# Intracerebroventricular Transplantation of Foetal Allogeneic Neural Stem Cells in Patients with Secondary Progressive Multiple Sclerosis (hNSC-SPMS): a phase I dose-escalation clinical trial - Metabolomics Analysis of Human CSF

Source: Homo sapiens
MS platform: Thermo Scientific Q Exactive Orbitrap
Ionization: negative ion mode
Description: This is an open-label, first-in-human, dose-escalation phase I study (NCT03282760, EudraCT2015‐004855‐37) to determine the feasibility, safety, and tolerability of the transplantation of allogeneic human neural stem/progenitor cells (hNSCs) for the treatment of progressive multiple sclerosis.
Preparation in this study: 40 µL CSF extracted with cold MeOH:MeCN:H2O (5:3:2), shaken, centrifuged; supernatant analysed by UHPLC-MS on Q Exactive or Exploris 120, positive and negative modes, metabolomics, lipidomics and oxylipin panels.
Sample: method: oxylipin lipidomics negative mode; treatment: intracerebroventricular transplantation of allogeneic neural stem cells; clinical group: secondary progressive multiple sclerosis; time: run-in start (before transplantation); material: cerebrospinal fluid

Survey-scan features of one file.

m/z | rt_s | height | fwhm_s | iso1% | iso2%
136.9719 | 264 | 1.6e5 | 3 | - | -
301.0055 | 264 | 1.4e5 | 3 | - | -
632.0359 | 264 | 1.2e5 | 4 | - | -
633.0373 | 264 | 9.5e4 | 3 | - | -
209.3821 | 264 | 8.2e4 | 3 | - | -
153.1022 | 264 | 7.1e4 | 3 | - | -
133.9847 | 264 | 3.2e5 | 3 | - | -
153.0019 | 264 | 2.7e5 | 2 | - | -
224.0314 | 264 | 2.0e5 | 9 | - | -
179.0190 | 264 | 1.5e5 | 3 | - | -
279.1634 | 264 | 1.3e5 | 3 | - | -
163.3295 | 264 | 1.3e5 | 1 | - | -
193.0351 | 264 | 1.2e5 | 3 | - | -
455.0721 | 264 | 9.5e4 | 4 | - | -
195.0144 | 264 | 8.6e4 | 3 | - | -
213.0424 | 264 | 7.2e4 | 3 | - | -
136.0467 | 264 | 5.9e4 | 3 | - | -
165.8152 | 264 | 2.9e5 | 2 | - | -
357.0136 | 264 | 2.6e5 | 5 | - | -
166.8103 | 264 | 2.3e5 | 2 | - | -
168.0188 | 264 | 2.1e5 | 3 | - | -
427.0675 | 264 | 2.1e5 | 2 | - | -
152.9670 | 264 | 1.5e5 | 3 | - | -
358.9930 | 264 | 1.4e5 | 3 | - | -
166.7745 | 264 | 1.3e5 | 1 | - | -
233.0278 | 264 | 1.2e5 | 4 | - | -
164.5873 | 264 | 1.2e5 | 3 | 45 | -
150.8116 | 264 | 1.1e5 | 2 | - | -
409.0214 | 264 | 9.9e4 | 3 | - | -
165.4923 | 264 | 7.7e4 | 3 | - | -
487.0215 | 264 | 6.0e4 | 4 | - | -
360.9725 | 264 | 5.5e4 | 3 | - | -
505.0512 | 265 | 1.0e5 | 2 | - | -
151.9873 | 265 | 7.7e4 | 3 | - | -
154.0863 | 265 | 6.9e4 | 4 | - | -
532.9874 | 265 | 4.9e4 | 3 | - | -
323.1684 | 265 | 4.8e4 | 7 | - | -
106.0396 | 265 | 7.5e4 | 1 | - | -
393.1044 | 265 | 6.2e4 | 1 | - | -
284.9743 | 265 | 5.3e4 | 4 | - | -
221.1541 | 265 | 2.3e5 | 2 | - | -
446.0854 | 265 | 6.8e4 | 3 | - | -
377.1613 | 266 | 7.9e4 | 2 | - | -
433.0298 | 266 | 6.6e4 | 2 | - | -
447.0808 | 266 | 4.6e4 | 3 | - | -
729.3648 | 266 | 4.3e4 | 2 | - | -
160.8920 | 266 | 4.0e4 | 2 | - | -
377.2729 | 266 | 2.0e5 | 33 | - | -
250.1447 | 266 | 1.7e5 | 2 | - | -
349.2359 | 266 | 7.0e4 | 2 | - | -
185.1175 | 266 | 5.4e4 | 3 | - | -
157.0860 | 266 | 5.2e4 | 24 | - | -
159.8927 | 266 | 4.7e4 | 2 | - | -
315.0581 | 266 | 4.4e4 | 2 | - | -
311.2591 | 266 | 4.2e4 | 2 | - | -
499.0898 | 266 | 3.7e4 | 2 | - | -
493.0701 | 266 | 3.2e4 | 2 | - | -
118.9256 | 266 | 4.3e4 | 1 | - | -
441.0325 | 266 | 3.5e4 | 1 | - | -
311.0628 | 266 | 3.5e4 | 2 | - | -
158.8923 | 266 | 3.4e4 | 1 | - | -
635.0365 | 267 | 1.2e5 | 2 | - | -
636.0375 | 267 | 8.7e4 | 1 | - | -
120.0554 | 267 | 4.9e4 | 3 | - | -
121.0394 | 267 | 4.7e4 | 23 | - | -
525.0576 | 267 | 4.2e4 | 1 | - | -
132.9221 | 267 | 2.5e4 | 1 | - | -
645.0657 | 267 | 3.2e5 | 3 | 45 | 30
637.0346 | 267 | 8.5e4 | 2 | - | -
524.0620 | 267 | 4.6e4 | 2 | - | -
117.0179 | 267 | 2.2e4 | 2 | - | -
583.4329 | 267 | 1.0e5 | 4 | 46 | -
411.1573 | 267 | 2.9e4 | 2 | - | -
659.0269 | 268 | 5.8e4 | 2 | - | -
388.2747 | 268 | 2.4e5 | 3 | - | -
434.1337 | 268 | 1.1e5 | 3 | - | -
282.9860 | 268 | 6.2e4 | 3 | - | -
380.1587 | 268 | 5.7e4 | 4 | - | -
201.0373 | 268 | 4.5e4 | 4 | - | -
208.9750 | 268 | 2.7e5 | 3 | - | -
761.1504 | 268 | 2.4e5 | 2 | 67 | 54
301.0056 | 268 | 2.3e5 | 3 | - | -
306.9611 | 268 | 1.2e5 | 2 | - | -
641.1070 | 268 | 9.6e4 | 2 | - | -
487.0536 | 268 | 8.7e4 | 3 | - | -
171.0265 | 268 | 7.6e4 | 24 | - | -
388.8657 | 268 | 7.2e4 | 2 | - | -
473.0290 | 268 | 6.9e4 | 3 | - | -
431.1236 | 268 | 6.3e4 | 4 | - | -
348.0102 | 268 | 6.2e4 | 1 | - | -
128.9583 | 268 | 6.2e4 | 3 | - | -
478.0894 | 268 | 5.2e4 | 4 | - | -
463.0767 | 268 | 4.8e4 | 3 | - | -
104.9524 | 268 | 2.5e4 | 3 | - | -
230.9449 | 268 | 2.4e4 | 3 | - | -
226.9863 | 269 | 2.7e5 | 3 | - | -
452.0720 | 269 | 2.5e5 | 3 | 41 | -
539.0939 | 269 | 2.4e5 | 2 | 39 | -
274.9716 | 269 | 2.2e5 | 2 | - | -
350.9704 | 269 | 2.2e5 | 2 | 30 | -
503.0688 | 269 | 2.2e5 | 3 | 32 | -
465.0550 | 269 | 2.2e5 | 2 | 26 | 34
477.0932 | 269 | 2.2e5 | 2 | - | -
689.1110 | 269 | 1.9e5 | 2 | 65 | 72
507.1390 | 269 | 1.9e5 | 3 | 30 | -
305.9637 | 269 | 1.7e5 | 2 | - | -
287.0442 | 269 | 1.5e5 | 2 | - | -
103.0385 | 269 | 1.4e5 | 2 | - | -
363.0421 | 269 | 1.3e5 | 2 | - | -
491.0897 | 269 | 1.3e5 | 2 | - | -
469.0434 | 269 | 1.3e5 | 2 | - | -
527.0197 | 269 | 1.3e5 | 2 | - | -
501.0510 | 269 | 1.3e5 | 3 | - | -
417.0705 | 269 | 1.2e5 | 3 | 41 | -
717.1048 | 269 | 1.1e5 | 2 | 70 | -
180.9722 | 269 | 1.1e5 | 5 | - | -
488.1080 | 269 | 1.1e5 | 3 | - | -
569.0665 | 269 | 1.1e5 | 3 | - | -
525.0393 | 269 | 1.0e5 | 3 | - | -
244.9971 | 269 | 1.0e5 | 3 | - | -
668.0475 | 269 | 8.2e4 | 2 | - | -
530.0037 | 269 | 7.7e4 | 3 | - | -
667.0476 | 269 | 7.6e4 | 3 | - | -
266.9624 | 269 | 7.5e4 | 2 | - | -
102.9554 | 269 | 7.3e4 | 4 | - | -
443.0121 | 269 | 6.8e4 | 4 | - | -
503.0487 | 269 | 6.4e4 | 4 | - | -
519.1397 | 269 | 6.3e4 | 3 | - | -
233.9237 | 269 | 6.1e4 | 3 | - | -
227.9858 | 269 | 5.8e4 | 2 | - | -
102.7793 | 269 | 5.3e4 | 2 | - | -
145.0494 | 269 | 5.1e4 | 22 | - | -
535.1342 | 269 | 4.9e4 | 4 | - | -
159.9779 | 269 | 4.1e4 | 22 | - | -
131.0337 | 269 | 3.6e4 | 5 | - | -
164.9560 | 269 | 3.2e4 | 4 | - | -
389.8735 | 269 | 2.2e5 | 2 | 33 | -
313.1645 | 269 | 2.1e5 | 7 | 26 | -
465.0921 | 269 | 1.9e5 | 3 | 45 | -
433.0127 | 269 | 1.2e5 | 3 | 41 | -
313.1748 | 269 | 1.1e5 | 7 | - | -
489.1095 | 269 | 7.7e4 | 3 | - | -
634.0146 | 269 | 7.4e4 | 3 | - | -
491.1074 | 269 | 6.5e4 | 3 | - | -
507.1035 | 269 | 6.0e4 | 2 | - | -
565.0180 | 269 | 5.9e4 | 3 | - | -
390.2661 | 269 | 5.3e4 | 2 | - | -
389.2878 | 269 | 5.1e4 | 3 | - | -
215.0043 | 269 | 3.3e4 | 4 | - | -
185.0421 | 269 | 3.0e4 | 5 | - | -
376.0231 | 269 | 2.1e5 | 3 | - | -
302.9853 | 269 | 1.1e5 | 3 | - | -
369.1268 | 269 | 8.5e4 | 3 | - | -
655.0680 | 269 | 5.4e4 | 2 | - | -
405.0879 | 269 | 3.8e4 | 2 | - | -
285.2070 | 269 | 2.8e4 | 2 | - | -
474.0935 | 269 | 5.3e4 | 3 | - | -
523.0615 | 270 | 1.7e5 | 2 | 39 | 32
483.0594 | 270 | 7.3e4 | 4 | - | -
432.0332 | 270 | 4.9e4 | 2 | - | -
248.0798 | 270 | 3.2e4 | 3 | - | -
183.0109 | 270 | 2.9e4 | 6 | - | -
493.0699 | 270 | 4.9e4 | 3 | - | -
489.0000 | 270 | 4.6e4 | 1 | - | -
131.0701 | 270 | 3.8e4 | 20 | - | -
731.1773 | 270 | 3.7e4 | 19 | - | -
165.2631 | 270 | 3.3e4 | 4 | - | -
473.1089 | 270 | 3.0e4 | 2 | - | -
147.0290 | 270 | 2.8e4 | 4 | - | -
613.3374 | 270 | 2.7e4 | 3 | - | -
134.0460 | 270 | 2.4e4 | 5 | - | -
127.0364 | 270 | 2.0e4 | 18 | - | -
103.0386 | 270 | 1.2e5 | 18 | - | -
451.0229 | 270 | 9.9e4 | 2 | - | -
240.0637 | 270 | 6.4e4 | 9 | - | -
313.2383 | 270 | 5.2e4 | 3 | - | -
729.4792 | 270 | 4.3e4 | 1 | - | -
388.2829 | 270 | 3.9e4 | 2 | - | -
257.2121 | 270 | 2.3e4 | 4 | - | -
409.2725 | 271 | 7.0e4 | 2 | - | -
201.1127 | 271 | 2.9e4 | 18 | - | -
447.0641 | 271 | 2.5e5 | 7 | 37 | 20
409.0215 | 271 | 7.5e4 | 4 | - | -
411.0195 | 271 | 4.7e4 | 3 | - | -
146.9819 | 271 | 4.6e4 | 23 | - | -
410.0212 | 271 | 3.9e4 | 2 | - | -
573.3315 | 271 | 2.2e4 | 2 | - | -
215.1284 | 271 | 2.0e4 | 17 | - | -
423.0445 | 272 | 4.2e4 | 2 | - | -
411.1577 | 272 | 3.5e4 | 18 | - | -
173.0809 | 272 | 3.2e4 | 22 | - | -
132.9222 | 272 | 2.5e4 | 18 | - | -
315.2541 | 272 | 2.3e4 | 17 | - | -
584.1387 | 272 | 2.2e4 | 9 | - | -
397.2263 | 272 | 2.9e5 | 2 | 22 | -
159.0652 | 272 | 3.2e4 | 19 | - | -
149.0709 | 272 | 3.2e4 | 20 | - | -
489.2139 | 272 | 3.1e4 | 2 | - | -
529.3052 | 272 | 2.6e4 | 3 | - | -
161.0446 | 272 | 2.1e4 | 17 | - | -
411.0938 | 272 | 2.1e4 | 5 | - | -
441.2524 | 272 | 1.2e5 | 3 | 31 | -
485.2787 | 272 | 7.9e4 | 3 | 26 | -
173.1174 | 272 | 3.1e4 | 18 | - | -
588.3305 | 272 | 2.7e4 | 2 | - | -
134.0348 | 272 | 2.4e4 | 19 | - | -
465.2142 | 272 | 2.3e4 | 2 | - | -
345.1320 | 273 | 5.0e4 | 3 | - | -
327.0941 | 273 | 2.9e4 | 3 | - | -
158.8921 | 273 | 2.8e4 | 18 | - | -
133.0395 | 273 | 2.2e4 | 17 | - | -
341.2697 | 273 | 6.0e4 | 2 | - | -
612.3310 | 273 | 3.5e4 | 2 | - | -
289.9369 | 273 | 2.6e4 | 18 | - | -
789.4222 | 273 | 2.4e4 | 2 | 72 | -
385.2599 | 273 | 2.0e4 | 3 | - | -
203.0595 | 274 | 3.9e4 | 19 | - | -
173.0297 | 274 | 2.3e4 | 16 | - | -
571.1115 | 274 | 2.2e4 | 17 | - | -
485.0201 | 274 | 2.9e4 | 2 | - | -
291.2003 | 274 | 2.0e4 | 9 | - | -
407.2570 | 275 | 1.5e5 | 2 | 24 | 32
405.0349 | 275 | 2.6e4 | 4 | - | -
431.3165 | 275 | 2.0e4 | 2 | - | -
179.0555 | 275 | 2.8e4 | 3 | - | -
164.8946 | 275 | 2.6e4 | 18 | - | -
409.2727 | 275 | 8.4e4 | 2 | 23 | 29
511.2337 | 275 | 6.2e4 | 19 | - | -
298.2468 | 275 | 2.0e4 | 17 | - | -
523.0620 | 276 | 6.7e4 | 3 | 44 | -
168.1021 | 276 | 2.0e4 | 18 | - | -
305.1759 | 276 | 2.0e5 | 8 | 18 | -
307.0472 | 276 | 4.1e4 | 5 | - | -
503.2863 | 276 | 3.2e4 | 2 | - | -
373.1632 | 276 | 2.7e4 | 5 | - | -
291.0161 | 276 | 2.7e4 | 4 | - | -
233.0280 | 277 | 3.2e4 | 4 | - | -
125.0708 | 277 | 2.6e4 | 19 | - | -
187.1333 | 277 | 2.1e4 | 19 | - | -
199.1333 | 277 | 4.1e4 | 19 | - | -
295.2280 | 277 | 2.2e4 | 4 | - | -
588.3310 | 277 | 1.2e5 | 3 | 28 | -
407.1453 | 277 | 1.2e5 | 2 | 29 | 38
300.0431 | 277 | 1.1e5 | 2 | - | -
243.1964 | 277 | 1.0e5 | 2 | - | -
316.0570 | 277 | 6.6e4 | 3 | - | -
425.0711 | 277 | 6.2e4 | 2 | 26 | -
301.0408 | 277 | 4.2e4 | 3 | - | -
160.8917 | 277 | 4.1e4 | 18 | - | -
156.8939 | 277 | 3.9e4 | 18 | - | -
424.0745 | 277 | 3.5e4 | 2 | - | -
365.0346 | 277 | 2.9e4 | 3 | - | -
199.1697 | 277 | 2.6e4 | 4 | - | -
433.0119 | 278 | 8.1e4 | 5 | - | -
463.2339 | 278 | 5.7e4 | 19 | - | -
317.0541 | 278 | 4.8e4 | 3 | - | -
161.8931 | 278 | 2.7e4 | 18 | - | -
524.2779 | 278 | 2.6e4 | 2 | - | -
242.9433 | 278 | 2.0e4 | 18 | - | -
297.5818 | 278 | 2.0e4 | 2 | - | -
270.2156 | 278 | 2.0e4 | 18 | - | -
479.0175 | 278 | 5.1e4 | 2 | 37 | -
645.0660 | 278 | 2.9e5 | 2 | 49 | 40
418.9586 | 278 | 1.5e5 | 2 | 29 | 17
667.0482 | 278 | 1.4e5 | 3 | 55 | 37
759.0435 | 278 | 6.9e4 | 3 | 63 | 44
576.9972 | 278 | 6.1e4 | 2 | 39 | 24
662.0559 | 278 | 3.9e4 | 3 | 48 | -
713.0529 | 278 | 3.4e4 | 2 | 65 | 48
683.0925 | 278 | 3.3e4 | 2 | - | -
159.0085 | 278 | 2.5e4 | 3 | - | -
569.0677 | 278 | 2.3e4 | 4 | 50 | -
582.0497 | 278 | 2.2e4 | 3 | - | -
689.0928 | 279 | 6.7e4 | 3 | 47 | 47
178.0978 | 279 | 3.5e4 | 19 | - | -
581.0498 | 279 | 3.5e4 | 3 | - | -
205.1592 | 279 | 7.2e4 | 2 | - | -
283.2643 | 279 | 4.3e4 | 21 | - | -
142.0498 | 280 | 2.3e4 | 17 | - | -
367.0140 | 280 | 2.0e4 | 5 | - | -
282.9951 | 280 | 1.5e5 | 6 | - | -
564.3308 | 280 | 9.2e4 | 3 | 34 | -
449.0978 | 280 | 3.1e4 | 2 | - | -
146.9223 | 280 | 2.9e4 | 18 | - | -
284.9918 | 280 | 2.4e4 | 3 | - | -
192.9281 | 280 | 2.0e4 | 18 | - | -
229.1441 | 280 | 2.0e4 | 17 | - | -
564.3573 | 280 | 1.9e4 | 3 | - | -
583.1194 | 280 | 3.0e5 | 2 | 49 | 30
323.1899 | 280 | 2.4e5 | 3 | 17 | -
241.0388 | 280 | 2.3e5 | 3 | - | -
573.0908 | 280 | 1.6e5 | 3 | 44 | 64
537.1143 | 280 | 6.5e4 | 2 | 40 | -
403.0922 | 280 | 5.6e4 | 2 | 25 | -
379.1890 | 280 | 4.2e4 | 3 | - | -
627.1463 | 280 | 3.3e4 | 2 | 54 | -
524.0621 | 280 | 2.9e4 | 3 | - | -
242.0377 | 280 | 2.8e4 | 3 | - | -
335.1899 | 281 | 1.9e5 | 2 | 16 | 16
159.8929 | 281 | 4.0e4 | 19 | - | -
399.2751 | 281 | 3.6e4 | 3 | - | -
164.8203 | 281 | 2.3e4 | 2 | - | -
227.2013 | 281 | 2.0e4 | 8 | - | -
527.0206 | 282 | 5.8e4 | 3 | 53 | 34
436.9704 | 282 | 2.0e4 | 2 | - | -
495.0490 | 282 | 2.8e5 | 2 | 40 | 24
299.2592 | 282 | 1.8e5 | 3 | 24 | -
485.0201 | 282 | 6.3e4 | 2 | 31 | 43
249.9780 | 282 | 2.7e4 | 18 | - | -
367.2457 | 282 | 2.6e4 | 5 | - | -
449.0434 | 282 | 1.0e5 | 3 | 39 | 21
240.0638 | 282 | 3.5e4 | 6 | - | -
127.0864 | 282 | 2.5e4 | 18 | - | -
393.1719 | 283 | 2.6e5 | 9 | 21 | -
383.1430 | 283 | 5.3e4 | 5 | 20 | 34
259.1190 | 283 | 5.2e4 | 2 | - | -
389.0413 | 283 | 4.4e4 | 6 | 38 | -
216.1237 | 283 | 2.7e4 | 19 | - | -
493.0696 | 283 | 1.5e5 | 3 | 44 | 26
327.1904 | 283 | 8.6e4 | 7 | - | -
143.0451 | 283 | 4.7e4 | 23 | - | -
483.0411 | 283 | 3.9e4 | 2 | - | -
461.1589 | 284 | 3.7e4 | 6 | - | -
379.2684 | 284 | 2.2e4 | 18 | - | -
327.2541 | 284 | 2.3e4 | 4 | - | -
509.1002 | 284 | 3.3e4 | 3 | - | -
361.1668 | 285 | 7.7e4 | 3 | 19 | -
499.0721 | 285 | 3.8e4 | 2 | 32 | -
116.9196 | 285 | 3.4e4 | 18 | - | -
204.9399 | 285 | 2.0e4 | 18 | - | -
367.2160 | 285 | 1.1e5 | 3 | 18 | -
653.3017 | 285 | 4.5e4 | 3 | - | -
379.1434 | 285 | 2.4e4 | 3 | - | -
333.1380 | 286 | 3.3e4 | 4 | - | -
559.0388 | 286 | 2.8e4 | 2 | 38 | -
125.0344 | 286 | 2.7e4 | 19 | - | -
316.9479 | 286 | 2.5e4 | 18 | - | -
185.0812 | 286 | 2.2e4 | 17 | - | -
569.0674 | 286 | 2.0e4 | 2 | - | -
567.4379 | 286 | 3.1e5 | 5 | 38 | 8
635.4256 | 286 | 4.7e4 | 3 | 35 | -
451.0228 | 286 | 2.6e4 | 2 | - | -
295.0317 | 286 | 2.2e4 | 2 | - | -
393.1050 | 286 | 2.0e4 | 4 | - | -
307.1952 | 286 | 1.9e4 | 4 | - | -
525.0410 | 286 | 1.0e5 | 2 | 37 | 28
649.0890 | 286 | 5.8e4 | 2 | 61 | 56
627.4954 | 286 | 2.6e4 | 3 | - | -
659.1180 | 287 | 1.6e5 | 2 | 50 | 40
411.2423 | 287 | 5.5e4 | 3 | - | -
434.9909 | 287 | 3.2e4 | 2 | - | -
595.1010 | 287 | 3.1e4 | 3 | - | -
159.0085 | 287 | 2.6e4 | 2 | - | -
571.0464 | 287 | 2.5e4 | 2 | - | -
613.1130 | 287 | 2.5e4 | 2 | - | -
443.0624 | 288 | 4.5e4 | 1 | - | -
359.0473 | 288 | 3.7e4 | 2 | - | -
147.0651 | 288 | 3.3e4 | 3 | - | -
455.2684 | 288 | 2.9e4 | 3 | - | -
358.9941 | 288 | 2.8e4 | 2 | - | -
505.0184 | 288 | 2.5e4 | 1 | - | -
161.0809 | 288 | 2.2e4 | 3 | - | -
313.0424 | 288 | 2.7e5 | 2 | - | -
407.0861 | 288 | 1.8e5 | 2 | 20 | -
493.1240 | 288 | 1.5e5 | 2 | 40 | -
685.1156 | 288 | 1.2e5 | 1 | 59 | 31
339.2905 | 288 | 7.7e4 | 1 | - | -
314.0416 | 288 | 6.7e4 | 2 | - | -
477.0748 | 288 | 6.2e4 | 1 | - | -
671.4167 | 288 | 5.4e4 | 2 | - | -
471.0802 | 288 | 5.0e4 | 2 | - | -
453.0925 | 288 | 4.6e4 | 1 | - | -
388.0605 | 288 | 3.5e4 | 1 | - | -
522.0830 | 288 | 3.1e4 | 3 | - | -
163.0605 | 288 | 2.0e4 | 6 | - | -
523.0803 | 288 | 2.0e4 | 2 | - | -
378.2762 | 288 | 5.1e4 | 18 | - | -
527.0198 | 289 | 1.2e5 | 3 | - | -
140.0705 | 289 | 1.1e5 | 20 | - | -
613.0758 | 289 | 2.2e5 | 3 | - | -
614.0759 | 289 | 1.7e5 | 2 | 64 | -
120.0554 | 289 | 7.0e4 | 19 | - | -
118.9611 | 289 | 2.5e5 | 2 | - | -
299.0510 | 289 | 1.1e5 | 2 | - | -
551.1475 | 290 | 2.4e5 | 4 | - | -
327.1801 | 290 | 2.2e5 | 9 | - | -
165.2628 | 290 | 2.1e5 | 2 | - | -
159.9746 | 290 | 2.1e5 | 3 | - | -
207.0869 | 290 | 2.0e5 | 3 | - | -
169.0335 | 290 | 1.9e5 | 3 | - | -
227.0036 | 290 | 1.6e5 | 3 | - | -
437.0795 | 290 | 1.4e5 | 4 | - | -
449.0439 | 290 | 1.4e5 | 6 | - | -
168.0187 | 290 | 1.2e5 | 3 | - | -
212.0456 | 290 | 1.2e5 | 3 | - | -
152.9671 | 290 | 9.8e4 | 3 | - | -
126.0547 | 290 | 8.7e4 | 5 | - | -
164.8207 | 290 | 2.4e5 | 4 | - | -
431.0325 | 290 | 2.4e5 | 2 | - | -
221.0483 | 290 | 2.3e5 | 2 | - | -
